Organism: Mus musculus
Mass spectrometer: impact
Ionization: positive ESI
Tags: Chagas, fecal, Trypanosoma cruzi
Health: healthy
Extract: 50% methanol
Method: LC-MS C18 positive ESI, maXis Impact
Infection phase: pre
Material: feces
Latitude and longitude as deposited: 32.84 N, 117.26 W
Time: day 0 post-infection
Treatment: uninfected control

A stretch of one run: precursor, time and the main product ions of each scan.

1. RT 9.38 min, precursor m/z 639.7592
87.0475 / 5 | 99.0844 / 5 | 115.0781 / 5 | 117.0944 / 13 | 133.0895 / 5 | 157.1079 / 5 | 157.1253 / 5 | 175.1358 / 11 | 186.1278 / 5 | 233.1761 / 5 | 305.1590 / 4 | 313.2015 / 5 | 331.2104 / 5 | 351.2231 / 5 | 363.1992 / 4 | 367.2220 / 5 | 389.2499 / 13 | 396.2420 / 5 | 421.2406 / 4 | 425.2611 / 5 | 429.2806 / 4 | 447.2939 / 16 | 454.2812 / 6 | 483.3033 / 4 | 505.3314 / 9 | 512.3293 / 4 | 537.3215 / 5 | 563.3772 / 11 | 595.3615 / 6 | 621.4155 / 8 | 637.4296 / 9 | 637.6797 / 9 | 637.9238 / 5 | 638.1826 / 4 | 639.7581 / 100

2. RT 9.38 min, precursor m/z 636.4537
87.0488 / 15 | 99.0835 / 10 | 108.0901 / 8 | 115.0805 / 10 | 117.0939 / 40 | 133.0885 / 14 | 157.1245 / 9 | 173.1010 / 8 | 175.1351 / 20 | 233.1767 / 10 | 313.2025 / 13 | 331.2084 / 9 | 363.1986 / 11 | 371.2387 / 10 | 389.2493 / 28 | 396.2420 / 12 | 421.2412 / 9 | 447.2909 / 36 | 448.2954 / 10 | 479.2828 / 10 | 505.3311 / 27 | 512.3256 / 12 | 537.3278 / 12 | 541.3456 / 9 | 563.3772 / 18 | 595.3692 / 14 | 621.4204 / 20 | 634.0793 / 79 | 634.4146 / 100 | 634.7495 / 67

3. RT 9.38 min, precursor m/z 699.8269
87.0484 / 36 | 89.0642 / 47 | 99.0844 / 58 | 115.0782 / 29 | 117.0947 / 100 | 133.0891 / 53 | 157.1237 / 31 | 175.1358 / 81 | 177.1139 / 31 | 233.1737 / 23 | 349.1852 / 22 | 389.2390 / 21 | 419.2624 / 24 | 433.2697 / 25 | 439.2788 / 19 | 447.2872 / 33 | 463.2886 / 23 | 468.2990 / 20 | 476.2977 / 19 | 491.3163 / 20 | 505.3329 / 36 | 535.3432 / 20 | 563.3745 / 21 | 607.3987 / 19 | 621.4166 / 26 | 623.4029 / 23 | 637.4159 / 20 | 651.4294 / 28 | 665.4382 / 20 | 695.4586 / 22 | 696.4628 / 26 | 696.7538 / 24 | 697.4438 / 53 | 697.7899 / 45 | 698.1218 / 57

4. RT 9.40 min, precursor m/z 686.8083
87.0487 / 25 | 89.0654 / 36 | 99.0850 / 32 | 115.0791 / 42 | 117.0946 / 100 | 133.0894 / 61 | 157.1267 / 46 | 175.1371 / 63 | 177.1156 / 41 | 233.1784 / 31 | 305.1602 / 22 | 347.2031 / 24 | 403.2503 / 21 | 405.2452 / 26 | 419.2621 / 25 | 449.2714 / 23 | 463.2858 / 21 | 477.3017 / 25 | 535.3526 / 21 | 563.3726 / 23 | 579.3750 / 24 | 593.3857 / 35 | 595.3667 / 25 | 609.3843 / 25 | 637.4116 / 32 | 651.4272 / 34 | 653.4116 / 21 | 667.4257 / 23 | 683.4420 / 50 | 683.7836 / 53 | 684.1225 / 42 | 684.4625 / 40 | 684.9614 / 43 | 685.2141 / 44

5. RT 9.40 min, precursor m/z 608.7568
87.0485 / 26 | 89.0638 / 19 | 99.0839 / 17 | 115.0783 / 30 | 117.0946 / 72 | 157.1251 / 38 | 175.1358 / 45 | 177.1163 / 22 | 233.1778 / 23 | 313.2029 / 27 | 331.2067 / 24 | 333.1898 / 25 | 352.2215 / 22 | 381.2376 / 25 | 389.2527 / 100 | 391.2302 / 19 | 409.2700 / 20 | 410.2609 / 18 | 433.2861 / 18 | 439.2799 / 22 | 447.2925 / 90 | 448.2956 / 23 | 449.2755 / 44 | 468.2998 / 30 | 497.3210 / 18 | 505.3320 / 62 | 507.3158 / 20 | 563.3785 / 54 | 565.3535 / 25 | 605.3980 / 33 | 605.7362 / 17

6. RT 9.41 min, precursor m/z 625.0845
87.0487 / 4 | 99.0844 / 4 | 117.0944 / 9 | 133.0895 / 7 | 157.1073 / 4 | 157.1256 / 4 | 175.1366 / 4 | 186.1272 / 4 | 313.2002 / 6 | 319.1723 / 5 | 331.2108 / 4 | 371.2380 / 3 | 377.2140 / 5 | 380.2456 / 3 | 389.2509 / 14 | 403.2536 / 5 | 432.2672 / 5 | 435.2573 / 3 | 438.2846 / 4 | 447.2951 / 14 | 448.2989 / 4 | 461.2931 / 6 | 490.3117 / 4 | 493.2966 / 5 | 505.3351 / 15 | 519.3307 / 3 | 551.3412 / 5 | 563.3802 / 8 | 564.3777 / 4 | 609.3834 / 7 | 621.4190 / 8 | 622.0332 / 7 | 622.4147 / 3 | 625.0839 / 100

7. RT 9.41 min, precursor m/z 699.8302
87.0488 / 26 | 89.0636 / 16 | 99.0852 / 25 | 115.0791 / 27 | 117.0947 / 55 | 133.0889 / 34 | 157.1262 / 32 | 166.0944 / 18 | 175.1361 / 52 | 177.1141 / 20 | 233.1763 / 31 | 313.2005 / 20 | 389.2521 / 33 | 409.2672 / 14 | 433.2673 / 24 | 437.2365 / 22 | 447.2928 / 41 | 462.2799 / 16 | 491.3145 / 16 | 505.3336 / 39 | 520.3240 / 24 | 563.3737 / 32 | 607.3932 / 19 | 611.3604 / 15 | 621.4203 / 31 | 665.4373 / 14 | 669.4060 / 21 | 673.7828 / 31 | 679.4578 / 24 | 696.4658 / 23 | 697.0991 / 16 | 697.4553 / 97 | 697.7914 / 100 | 698.1264 / 79

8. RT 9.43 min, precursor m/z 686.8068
87.0475 / 26 | 89.0644 / 34 | 99.0849 / 62 | 115.0796 / 36 | 117.0950 / 100 | 133.0891 / 50 | 157.1262 / 35 | 175.1353 / 90 | 177.1150 / 33 | 186.1268 / 28 | 197.1173 / 21 | 233.1773 / 31 | 371.2381 / 22 | 389.2511 / 49 | 393.2128 / 27 | 419.2590 / 22 | 433.2764 / 24 | 447.2900 / 50 | 491.3186 / 21 | 505.3380 / 54 | 563.3760 / 43 | 579.3806 / 20 | 621.4147 / 42 | 625.3734 / 25 | 651.4355 / 25 | 665.4443 / 23 | 679.4633 / 41 | 683.4504 / 58 | 683.7826 / 59 | 684.1149 / 26 | 684.4584 / 26 | 684.7174 / 30 | 684.9609 / 50 | 685.2132 / 39

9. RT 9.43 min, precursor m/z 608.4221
99.0852 / 21 | 115.0787 / 22 | 117.0947 / 96 | 133.0884 / 44 | 157.1247 / 27 | 175.1357 / 61 | 186.1266 / 22 | 233.1755 / 30 | 275.1453 / 21 | 313.1987 / 21 | 333.1880 / 24 | 371.2398 / 26 | 380.2476 / 21 | 389.2510 / 69 | 391.2307 / 42 | 409.2670 / 23 | 439.2783 / 40 | 445.2780 / 25 | 447.2941 / 100 | 448.2945 / 33 | 449.2745 / 33 | 468.3000 / 34 | 497.8226 / 25 | 505.3348 / 50 | 507.3133 / 39 | 526.3362 / 22 | 563.3771 / 52 | 565.3528 / 36 | 605.0655 / 30 | 605.3962 / 41 | 605.7343 / 24

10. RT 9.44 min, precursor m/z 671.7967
87.0487 / 47 | 89.0638 / 34 | 99.0851 / 57 | 115.0792 / 44 | 117.0944 / 100 | 133.0898 / 64 | 157.1258 / 49 | 175.1357 / 95 | 177.1157 / 45 | 233.1781 / 32 | 389.2519 / 38 | 405.2476 / 36 | 419.2614 / 34 | 433.2791 / 32 | 435.2537 / 28 | 447.2891 / 42 | 477.3041 / 39 | 505.3334 / 48 | 521.3286 / 28 | 535.3414 / 28 | 563.3749 / 34 | 593.3873 / 31 | 621.4147 / 28 | 651.4266 / 34 | 668.4390 / 29 | 668.7769 / 88 | 669.1100 / 71 | 669.4387 / 95 | 669.9330 / 52

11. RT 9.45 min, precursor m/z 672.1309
87.0487 / 33 | 89.0640 / 46 | 99.0843 / 50 | 115.0785 / 21 | 117.0947 / 100 | 133.0895 / 47 | 144.0805 / 21 | 157.1241 / 33 | 175.1363 / 63 | 177.1144 / 35 | 233.1771 / 21 | 361.2191 / 23 | 375.2365 / 21 | 377.2195 / 19 | 389.2499 / 28 | 391.2303 / 19 | 405.2472 / 20 | 419.2626 / 23 | 447.2881 / 33 | 505.3349 / 34 | 535.3415 / 20 | 563.3710 / 31 | 565.3551 / 20 | 581.3557 / 19 | 593.3904 / 24 | 607.4017 / 26 | 621.4118 / 26 | 639.3948 / 20 | 667.4244 / 19 | 668.7740 / 32 | 669.1109 / 34 | 669.4352 / 57 | 669.9367 / 23 | 670.4396 / 22

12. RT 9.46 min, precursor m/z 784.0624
99.0847 / 16 | 108.0899 / 8 | 115.0782 / 16 | 117.0955 / 47 | 157.1065 / 22 | 157.1243 / 20 | 175.1351 / 42 | 186.1286 / 16 | 215.1488 / 9 | 233.1768 / 35 | 244.1697 / 8 | 313.1969 / 13 | 331.2092 / 17 | 371.2445 / 8 | 389.2523 / 40 | 390.2563 / 8 | 447.2937 / 45 | 448.3003 / 11 | 503.3193 / 8 | 505.3344 / 45 | 506.3368 / 9 | 561.3618 / 8 | 563.3766 / 36 | 564.3793 / 14 | 619.3987 / 8 | 621.4188 / 35 | 622.4258 / 11 | 679.4595 / 31 | 680.4627 / 10 | 737.5001 / 21 | 738.5005 / 11 | 780.8489 / 97 | 781.1810 / 100 | 781.5176 / 90 | 781.8512 / 47 | 782.1844 / 18

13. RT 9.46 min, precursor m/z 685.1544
87.0488 / 17 | 99.0854 / 15 | 115.0783 / 20 | 117.0949 / 42 | 133.0893 / 23 | 144.0807 / 14 | 157.1086 / 13 | 157.1250 / 20 | 166.0933 / 18 | 175.1354 / 38 | 177.1160 / 11 | 186.1275 / 11 | 233.1768 / 22 | 313.2009 / 17 | 331.2102 / 16 | 371.2435 / 14 | 389.2514 / 31 | 393.2114 / 20 | 411.2460 / 12 | 440.2722 / 19 | 447.2931 / 37 | 451.2531 / 12 | 469.2857 / 15 | 505.3354 / 41 | 509.2957 / 13 | 556.3557 / 13 | 563.3758 / 29 | 567.3362 / 14 | 621.4178 / 30 | 625.3748 / 18 | 659.1037 / 12 | 679.4576 / 25 | 682.7789 / 82 | 683.1158 / 100 | 683.4455 / 66

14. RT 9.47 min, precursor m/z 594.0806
117.0954 / 63 | 157.1066 / 22 | 175.1339 / 25 | 186.1285 / 31 | 233.1745 / 25 | 313.1961 / 21 | 331.2120 / 34 | 347.2045 / 36 | 351.2283 / 19 | 371.2415 / 26 | 388.2477 / 27 | 389.2493 / 68 | 405.2438 / 17 | 417.2647 / 38 | 446.2882 / 36 | 447.2917 / 100 | 448.3004 / 21 | 463.2870 / 43 | 475.3016 / 22 | 503.3169 / 19 | 504.3285 / 30 | 505.3320 / 38 | 506.3387 / 18 | 521.3273 / 23 | 533.3511 / 18 | 563.3813 / 53 | 579.3727 / 31 | 591.3924 / 34 | 591.6350 / 36 | 591.8938 / 37

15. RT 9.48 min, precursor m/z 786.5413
99.0850 / 2 | 115.0799 / 2 | 117.0951 / 8 | 157.1071 / 4 | 157.1249 / 3 | 175.1358 / 6 | 186.1266 / 4 | 215.1485 / 2 | 233.1784 / 4 | 244.1685 / 2 | 273.1866 / 1 | 313.2010 / 2 | 331.2106 / 3 | 371.2421 / 2 | 389.2508 / 8 | 390.2556 / 2 | 445.2770 / 1 | 447.2929 / 8 | 448.2993 / 3 | 503.3199 / 1 | 505.3341 / 8 | 506.3378 / 2 | 561.3580 / 1 | 563.3759 / 8 | 564.3813 / 3 | 619.4077 / 1 | 621.4183 / 8 | 622.4190 / 2 | 679.4600 / 6 | 680.4664 / 3 | 737.5035 / 5 | 738.5065 / 2 | 766.1690 / 2 | 766.5121 / 2 | 766.8461 / 1 | 786.5420 / 100

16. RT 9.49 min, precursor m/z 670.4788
87.0492 / 20 | 89.0648 / 19 | 99.0848 / 15 | 115.0799 / 19 | 117.0948 / 88 | 133.0901 / 28 | 157.1253 / 16 | 175.1357 / 52 | 177.1152 / 18 | 233.1761 / 24 | 313.1992 / 19 | 331.2091 / 21 | 349.1835 / 24 | 371.2404 / 22 | 389.2495 / 48 | 407.2277 / 18 | 418.2591 / 19 | 447.2944 / 66 | 448.2961 / 16 | 465.2667 / 19 | 476.2975 / 17 | 505.3343 / 47 | 523.3115 / 17 | 534.8426 / 15 | 563.3733 / 49 | 581.3572 / 19 | 621.4153 / 49 | 622.4219 / 15 | 639.3957 / 25 | 667.4249 / 20 | 668.1069 / 79 | 668.4374 / 100 | 668.7727 / 72

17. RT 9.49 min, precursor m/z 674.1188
87.0479 / 5 | 99.0834 / 5 | 115.0805 / 6 | 117.0939 / 16 | 133.0893 / 9 | 157.1093 / 5 | 157.1258 / 6 | 175.1357 / 13 | 233.1749 / 6 | 313.2003 / 8 | 331.2069 / 7 | 349.1846 / 8 | 371.2414 / 7 | 389.2475 / 19 | 407.2240 / 7 | 418.2562 / 6 | 433.2773 / 5 | 447.2919 / 22 | 448.2925 / 5 | 476.2983 / 7 | 505.3350 / 20 | 506.3414 / 5 | 523.3094 / 6 | 534.3397 / 6 | 534.8412 / 5 | 563.3716 / 15 | 564.3798 / 5 | 592.3828 / 6 | 621.4138 / 14 | 622.4220 / 5 | 639.3978 / 8 | 674.1185 / 100

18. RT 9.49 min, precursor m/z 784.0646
87.0491 / 11 | 99.0842 / 16 | 108.0906 / 9 | 115.0784 / 18 | 117.0947 / 56 | 118.0975 / 7 | 157.1084 / 16 | 157.1250 / 27 | 175.1360 / 47 | 186.1267 / 27 | 215.1447 / 7 | 233.1782 / 26 | 244.1698 / 8 | 313.2026 / 14 | 331.2109 / 12 | 389.2519 / 34 | 447.2933 / 40 | 448.2964 / 11 | 505.3350 / 41 | 506.3372 / 17 | 563.3789 / 38 | 564.3785 / 13 | 621.4200 / 35 | 622.4247 / 12 | 679.4590 / 33 | 680.4661 / 10 | 737.5006 / 20 | 738.5038 / 11 | 766.1766 / 9 | 780.2053 / 7 | 780.8488 / 85 | 781.1830 / 100 | 781.5193 / 69 | 781.8549 / 40 | 782.1826 / 16 | 782.5052 / 9

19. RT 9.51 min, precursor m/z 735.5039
87.0486 / 29 | 89.0640 / 27 | 99.0844 / 37 | 115.0794 / 41 | 117.0947 / 100 | 133.0899 / 74 | 157.1247 / 41 | 175.1353 / 86 | 177.1159 / 37 | 233.1781 / 30 | 333.1922 / 20 | 377.2174 / 25 | 405.2457 / 20 | 425.2650 / 20 | 447.2797 / 18 | 461.2895 / 18 | 477.3040 / 19 | 505.3255 / 21 | 507.3154 / 18 | 579.3704 / 20 | 593.3878 / 20 | 609.3838 / 19 | 637.4181 / 21 | 651.4329 / 21 | 653.4116 / 21 | 667.4212 / 21 | 681.4374 / 27 | 695.4583 / 28 | 697.4389 / 30 | 709.4691 / 18 | 725.4628 / 26 | 732.1495 / 32 | 732.4877 / 71 | 732.8119 / 33 | 733.1517 / 28

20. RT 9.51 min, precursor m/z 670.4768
87.0490 / 12 | 99.0844 / 19 | 115.0774 / 11 | 117.0946 / 41 | 133.0892 / 17 | 157.1255 / 16 | 175.1361 / 28 | 177.1147 / 11 | 186.1277 / 10 | 233.1780 / 14 | 313.2002 / 14 | 331.2068 / 17 | 349.1862 / 18 | 371.2412 / 13 | 389.2470 / 33 | 407.2275 / 13 | 418.2573 / 13 | 447.2906 / 41 | 465.2717 / 9 | 476.2994 / 16 | 505.3305 / 41 | 523.3032 / 13 | 534.3417 / 18 | 563.3751 / 31 | 581.3517 / 12 | 621.4160 / 29 | 639.3940 / 14 | 644.4310 / 13 | 667.0750 / 9 | 667.4103 / 17 | 668.1055 / 93 | 668.4381 / 100 | 668.7731 / 61

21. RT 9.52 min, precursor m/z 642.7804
87.0489 / 30 | 89.0638 / 24 | 99.0841 / 20 | 117.0944 / 59 | 133.0903 / 32 | 157.1252 / 36 | 175.1355 / 74 | 233.1766 / 30 | 377.2160 / 28 | 389.2506 / 42 | 405.2465 / 31 | 433.2805 / 21 | 447.2938 / 49 | 448.2967 / 26 | 491.3119 / 22 | 505.3330 / 41 | 535.3500 / 20 | 549.3526 / 20 | 551.3394 / 29 | 563.3748 / 33 | 609.3864 / 29 | 621.4227 / 33 | 637.4091 / 28 | 639.1730 / 36 | 639.4198 / 100 | 639.6671 / 46 | 639.7572 / 43 | 639.9152 / 31 | 640.4119 / 54 | 640.9121 / 34

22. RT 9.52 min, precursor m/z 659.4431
87.0488 / 5 | 99.0847 / 5 | 117.0942 / 16 | 133.0896 / 8 | 144.0809 / 5 | 157.1066 / 5 | 157.1241 / 5 | 173.1006 / 6 | 175.1357 / 12 | 233.1772 / 9 | 313.1999 / 7 | 363.1990 / 8 | 371.2415 / 7 | 380.2489 / 5 | 389.2533 / 19 | 396.2412 / 6 | 409.2695 / 5 | 425.2620 / 5 | 433.2787 / 5 | 438.2915 / 5 | 447.2918 / 19 | 448.2951 / 5 | 454.2858 / 6 | 479.2829 / 5 | 483.3056 / 5 | 505.3338 / 16 | 512.3274 / 6 | 537.3271 / 5 | 541.3463 / 5 | 563.3737 / 12 | 564.3819 / 5 | 595.3696 / 8 | 621.4182 / 11 | 653.4113 / 9 | 657.4234 / 5 | 659.4409 / 100

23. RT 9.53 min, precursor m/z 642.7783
87.0491 / 26 | 89.0637 / 33 | 99.0844 / 44 | 115.0796 / 58 | 117.0944 / 100 | 133.0908 / 34 | 157.1262 / 47 | 175.1361 / 70 | 233.1781 / 29 | 313.1991 / 30 | 371.2404 / 31 | 377.2147 / 25 | 389.2515 / 52 | 432.2720 / 30 | 433.2770 / 34 | 435.2551 / 23 | 447.2935 / 92 | 461.2916 / 23 | 490.3136 / 36 | 491.3182 / 25 | 493.2954 / 29 | 505.3336 / 56 | 535.3434 / 25 | 549.3577 / 32 | 551.3407 / 24 | 563.3757 / 49 | 609.3811 / 32 | 621.4186 / 58 | 639.4156 / 70 | 639.6669 / 44 | 639.7557 / 24 | 640.4148 / 39 | 640.9120 / 35

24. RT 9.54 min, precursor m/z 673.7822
87.0491 / 5 | 99.0857 / 5 | 115.0790 / 5 | 117.0943 / 12 | 133.0891 / 5 | 157.1251 / 4 | 175.1356 / 11 | 186.1277 / 4 | 233.1773 / 5 | 313.2001 / 4 | 331.2096 / 5 | 349.1837 / 8 | 371.2435 / 4 | 389.2489 / 11 | 390.2549 / 4 | 407.2274 / 5 | 418.2562 / 5 | 447.2898 / 17 | 467.3063 / 4 | 476.2957 / 4 | 505.3293 / 14 | 523.3107 / 4 | 534.3389 / 4 | 563.3694 / 12 | 581.3515 / 4 | 592.3765 / 4 | 621.4158 / 10 | 622.4213 / 5 | 639.3954 / 7 | 673.7820 / 100

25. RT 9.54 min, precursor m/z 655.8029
87.0492 / 18 | 99.0841 / 17 | 115.0786 / 18 | 117.0943 / 63 | 133.0886 / 21 | 157.1075 / 24 | 157.1245 / 24 | 173.1010 / 16 | 175.1352 / 43 | 177.1159 / 15 | 233.1757 / 25 | 313.1998 / 21 | 331.2118 / 19 | 363.2000 / 22 | 367.2236 / 17 | 371.2434 / 23 | 380.2467 / 20 | 389.2512 / 63 | 396.2434 / 20 | 409.2679 / 15 | 421.2421 / 26 | 425.2606 / 17 | 447.2928 / 58 | 448.2978 / 18 | 454.2857 / 20 | 483.3046 / 20 | 505.3353 / 55 | 512.3224 / 19 | 537.3258 / 17 | 563.3749 / 44 | 564.3785 / 16 | 595.3641 / 22 | 621.4170 / 34 | 653.4255 / 100 | 653.7661 / 100 | 654.0978 / 72

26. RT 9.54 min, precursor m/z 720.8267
87.0486 / 47 | 89.0647 / 25 | 99.0845 / 52 | 115.0794 / 36 | 117.0943 / 100 | 133.0888 / 47 | 144.0800 / 18 | 157.1255 / 50 | 175.1351 / 71 | 177.1143 / 29 | 233.1761 / 34 | 377.2162 / 21 | 391.2291 / 21 | 405.2477 / 21 | 419.2580 / 18 | 447.2886 / 23 | 463.2872 / 23 | 477.2982 / 18 | 493.3031 / 22 | 521.3296 / 19 | 535.3416 / 26 | 563.3735 / 23 | 565.3542 / 23 | 593.3888 / 23 | 637.4048 / 22 | 653.4108 / 21 | 681.4409 / 20 | 709.4666 / 21 | 711.4565 / 18 | 717.4760 / 45 | 717.8113 / 63 | 718.1428 / 29 | 718.4716 / 21

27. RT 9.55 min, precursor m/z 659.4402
99.0840 / 7 | 115.0784 / 6 | 117.0949 / 17 | 133.0885 / 5 | 157.1068 / 8 | 157.1243 / 7 | 175.1357 / 13 | 186.1274 / 8 | 233.1773 / 6 | 305.1559 / 7 | 313.2010 / 6 | 331.2100 / 7 | 363.2013 / 8 | 367.2195 / 5 | 371.2410 / 8 | 389.2513 / 20 | 396.2417 / 9 | 421.2380 / 6 | 425.2610 / 8 | 447.2940 / 23 | 448.2956 / 7 | 454.2841 / 8 | 483.3026 / 7 | 505.3347 / 20 | 506.3370 / 7 | 512.3264 / 7 | 537.3230 / 6 | 541.3455 / 5 | 563.3752 / 13 | 570.3688 / 5 | 595.3661 / 8 | 621.4173 / 13 | 622.4207 / 5 | 653.4108 / 9 | 659.4396 / 100

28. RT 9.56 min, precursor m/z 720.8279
87.0486 / 33 | 89.0644 / 40 | 99.0857 / 51 | 115.0796 / 43 | 117.0948 / 100 | 133.0887 / 68 | 144.0799 / 26 | 157.1249 / 47 | 175.1342 / 67 | 177.1149 / 36 | 233.1777 / 50 | 349.1807 / 20 | 389.2445 / 26 | 391.2282 / 19 | 419.2610 / 20 | 435.2572 / 20 | 447.2883 / 32 | 477.3029 / 22 | 505.3325 / 33 | 535.3500 / 20 | 563.3764 / 21 | 593.3811 / 20 | 621.4177 / 22 | 623.3992 / 23 | 637.4164 / 24 | 639.3926 / 21 | 667.4249 / 24 | 681.4418 / 22 | 695.4537 / 24 | 709.4696 / 34 | 711.4530 / 24 | 717.1306 / 31 | 717.4736 / 49 | 717.8083 / 46 | 718.1447 / 23

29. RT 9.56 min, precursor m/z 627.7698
115.0789 / 49 | 117.0945 / 100 | 133.0875 / 50 | 157.1244 / 49 | 175.1344 / 77 | 177.1161 / 38 | 186.1258 / 33 | 233.1769 / 54 | 313.1985 / 51 | 331.2130 / 31 | 333.1883 / 29 | 389.2521 / 88 | 391.2326 / 32 | 410.2613 / 40 | 433.2727 / 37 | 439.2754 / 33 | 447.2939 / 82 | 448.3004 / 36 | 449.2736 / 31 | 505.3322 / 59 | 507.3128 / 36 | 563.3766 / 63 | 565.3520 / 35 | 593.3918 / 30 | 607.3986 / 37 | 621.4145 / 56 | 622.4176 / 30 | 623.3974 / 45 | 624.4099 / 38 | 624.7433 / 42 | 625.0834 / 42 | 625.4163 / 35

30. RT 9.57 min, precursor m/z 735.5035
87.0481 / 25 | 89.0639 / 18 | 99.0849 / 20 | 115.0783 / 21 | 117.0945 / 81 | 133.0894 / 34 | 157.1249 / 32 | 175.1355 / 59 | 177.1150 / 20 | 233.1782 / 32 | 389.2523 / 25 | 397.2351 / 13 | 433.2735 / 13 | 447.2892 / 32 | 455.2741 / 13 | 481.2582 / 19 | 505.3386 / 33 | 513.3173 / 18 | 539.2988 / 16 | 549.3609 / 14 | 563.3760 / 26 | 607.3998 / 15 | 621.4142 / 27 | 655.3891 / 19 | 665.4420 / 18 | 679.4629 / 27 | 713.4248 / 15 | 723.4858 / 16 | 731.8107 / 84 | 732.1456 / 100 | 732.2408 / 12 | 732.4770 / 60 | 732.8165 / 33 | 733.4745 / 12

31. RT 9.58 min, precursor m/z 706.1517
87.0478 / 24 | 89.0636 / 33 | 99.0853 / 37 | 115.0783 / 48 | 117.0943 / 100 | 133.0897 / 51 | 157.1256 / 58 | 175.1344 / 66 | 177.1147 / 38 | 233.1765 / 55 | 391.2320 / 29 | 405.2445 / 28 | 419.2654 / 25 | 447.2875 / 28 | 449.2733 / 24 | 461.2930 / 28 | 463.2853 / 26 | 477.3040 / 28 | 493.3029 / 27 | 563.3763 / 32 | 565.3557 / 29 | 579.3663 / 26 | 593.3830 / 26 | 637.4094 / 28 | 651.4273 / 28 | 653.4069 / 24 | 667.4213 / 24 | 681.4424 / 34 | 695.4556 / 45 | 702.7995 / 53 | 703.1321 / 62 | 703.4684 / 36 | 703.7903 / 29

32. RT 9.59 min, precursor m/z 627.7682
89.0638 / 37 | 99.0851 / 43 | 115.0784 / 36 | 117.0943 / 100 | 133.0876 / 40 | 157.1258 / 25 | 175.1352 / 82 | 177.1165 / 28 | 233.1763 / 49 | 313.2017 / 38 | 331.2090 / 39 | 333.1904 / 34 | 381.2407 / 28 | 389.2513 / 87 | 391.2312 / 51 | 410.2575 / 35 | 439.2786 / 25 | 447.2911 / 88 | 448.2932 / 25 | 449.2726 / 52 | 497.3167 / 31 | 505.3320 / 85 | 507.3147 / 35 | 563.3773 / 64 | 565.3541 / 43 | 621.4183 / 58 | 623.3929 / 40 | 624.3988 / 36 | 624.7492 / 38 | 625.4155 / 25

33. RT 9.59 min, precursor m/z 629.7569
89.0641 / 4 | 115.0794 / 3 | 117.0949 / 8 | 133.0895 / 3 | 157.1065 / 4 | 157.1254 / 3 | 175.1357 / 5 | 177.1160 / 4 | 186.1262 / 4 | 233.1772 / 4 | 313.1978 / 4 | 331.2133 / 4 | 371.2417 / 3 | 381.2379 / 4 | 389.2512 / 11 | 391.2309 / 5 | 405.2469 / 3 | 409.2677 / 4 | 410.2582 / 5 | 438.2833 / 3 | 439.2815 / 5 | 447.2917 / 12 | 448.2978 / 3 | 449.2701 / 5 | 468.2984 / 6 | 497.3210 / 4 | 505.3327 / 9 | 507.3146 / 4 | 563.3754 / 5 | 565.3545 / 4 | 621.4174 / 7 | 623.3975 / 5 | 627.9063 / 5 | 628.1581 / 8 | 629.7552 / 100

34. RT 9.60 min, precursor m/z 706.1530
87.0487 / 32 | 89.0642 / 37 | 99.0846 / 54 | 115.0793 / 51 | 117.0948 / 94 | 133.0882 / 64 | 157.1261 / 63 | 175.1353 / 100 | 177.1136 / 42 | 233.1774 / 51 | 361.2209 / 28 | 389.2493 / 41 | 391.2303 / 29 | 417.2655 / 25 | 447.2897 / 42 | 449.2733 / 28 | 463.2913 / 25 | 469.2903 / 24 | 483.3102 / 27 | 505.3308 / 40 | 507.3131 / 26 | 563.3698 / 26 | 565.3580 / 25 | 593.3885 / 31 | 621.4147 / 37 | 637.4088 / 27 | 651.4273 / 43 | 667.4312 / 26 | 679.4581 / 28 | 681.4395 / 34 | 695.4590 / 27 | 702.4598 / 26 | 702.7949 / 63 | 703.1343 / 76 | 703.4677 / 30

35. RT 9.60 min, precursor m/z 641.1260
99.0836 / 10 | 115.0794 / 11 | 117.0948 / 34 | 133.0879 / 15 | 151.0878 / 9 | 157.1082 / 9 | 157.1235 / 9 | 175.1351 / 21 | 186.1274 / 9 | 233.1759 / 12 | 313.1988 / 13 | 319.1729 / 10 | 331.2079 / 11 | 371.2412 / 9 | 377.2126 / 10 | 389.2510 / 23 | 403.2463 / 9 | 432.2724 / 12 | 435.2601 / 9 | 438.2882 / 8 | 447.2927 / 33 | 461.2926 / 10 | 461.7946 / 8 | 490.3115 / 10 | 493.2953 / 10 | 505.3325 / 31 | 519.3311 / 10 | 551.3370 / 11 | 563.3763 / 22 | 609.3824 / 15 | 621.4182 / 22 | 638.7541 / 100 | 639.0861 / 99 | 639.1617 / 15 | 639.4216 / 82

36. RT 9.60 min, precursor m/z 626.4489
99.0835 / 29 | 115.0780 / 27 | 117.0943 / 81 | 133.0893 / 25 | 157.1245 / 35 | 175.1356 / 72 | 233.1765 / 41 | 313.1967 / 35 | 331.2103 / 49 | 333.1917 / 36 | 371.2423 / 31 | 380.2474 / 41 | 389.2513 / 75 | 391.2303 / 47 | 409.2661 / 25 | 410.2568 / 35 | 438.2874 / 24 | 439.2805 / 40 | 447.2936 / 100 | 449.2741 / 41 | 468.3021 / 29 | 497.3196 / 25 | 505.3338 / 75 | 507.3127 / 33 | 563.3782 / 66 | 564.3839 / 25 | 565.3585 / 39 | 621.4170 / 72 | 623.3990 / 52 | 624.0785 / 68 | 624.4067 / 91 | 624.7466 / 53

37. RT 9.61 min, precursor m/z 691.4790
87.0482 / 43 | 89.0635 / 32 | 99.0845 / 72 | 115.0793 / 36 | 117.0949 / 100 | 133.0897 / 63 | 157.1263 / 69 | 175.1357 / 64 | 177.1152 / 30 | 233.1767 / 49 | 361.2192 / 25 | 377.2150 / 27 | 389.2527 / 42 | 405.2480 / 25 | 419.2645 / 39 | 435.2555 / 28 | 447.2925 / 34 | 449.2745 / 35 | 463.2904 / 27 | 505.3290 / 32 | 535.3437 / 31 | 563.3729 / 28 | 565.3526 / 28 | 623.3964 / 25 | 637.4168 / 29 | 651.4272 / 36 | 667.4255 / 38 | 681.4443 / 29 | 688.1208 / 67 | 688.4587 / 79 | 688.7954 / 56 | 689.1277 / 33 | 691.4713 / 34

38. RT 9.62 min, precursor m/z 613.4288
81.0355 / 30 | 87.0482 / 40 | 99.0852 / 31 | 115.0782 / 30 | 117.0951 / 63 | 133.0896 / 32 | 157.1236 / 43 | 175.1347 / 70 | 186.1249 / 46 | 313.1976 / 31 | 331.2083 / 41 | 371.2406 / 33 | 387.2372 / 31 | 389.2526 / 94 | 405.2504 / 45 | 406.2508 / 29 | 409.2693 / 29 | 417.2653 / 44 | 438.2937 / 29 | 446.2900 / 45 | 447.2966 / 100 | 463.2866 / 56 | 487.3255 / 31 | 504.3297 / 30 | 505.3338 / 96 | 521.3290 / 31 | 533.3517 / 38 | 563.3751 / 60 | 579.3678 / 58 | 610.4055 / 29 | 611.3940 / 58 | 611.8941 / 38

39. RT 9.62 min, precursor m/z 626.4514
99.0858 / 19 | 115.0789 / 17 | 117.0948 / 62 | 157.1084 / 24 | 157.1258 / 27 | 175.1355 / 55 | 177.1164 / 21 | 233.1782 / 24 | 313.2014 / 25 | 331.2095 / 20 | 333.1880 / 18 | 371.2392 / 22 | 389.2513 / 70 | 391.2309 / 27 | 410.2601 / 26 | 438.2884 / 18 | 439.2801 / 27 | 445.2769 / 17 | 447.2935 / 57 | 448.2974 / 18 | 449.2710 / 26 | 468.2965 / 19 | 497.3237 / 18 | 505.3324 / 66 | 507.3173 / 22 | 526.3411 / 18 | 563.3787 / 50 | 565.3614 / 22 | 621.4179 / 44 | 623.4010 / 44 | 624.0766 / 84 | 624.4092 / 100 | 624.7482 / 68

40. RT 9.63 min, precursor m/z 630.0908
89.0628 / 5 | 117.0947 / 14 | 157.1244 / 6 | 175.1351 / 9 | 177.1140 / 6 | 186.1267 / 4 | 233.1746 / 6 | 313.2003 / 11 | 331.2129 / 8 | 333.1910 / 5 | 352.2164 / 4 | 371.2413 / 6 | 380.2450 / 6 | 381.2376 / 6 | 389.2520 / 20 | 391.2312 / 8 | 409.2647 / 6 | 410.2568 / 11 | 439.2810 / 8 | 447.2935 / 20 | 449.2738 / 10 | 468.3008 / 9 | 497.3193 / 5 | 505.3335 / 12 | 507.3148 / 5 | 526.3409 / 5 | 563.3750 / 12 | 565.3597 / 6 | 621.4143 / 9 | 622.4285 / 5 | 623.4027 / 10 | 627.9062 / 6 | 628.1579 / 8 | 628.4132 / 6 | 630.0909 / 100
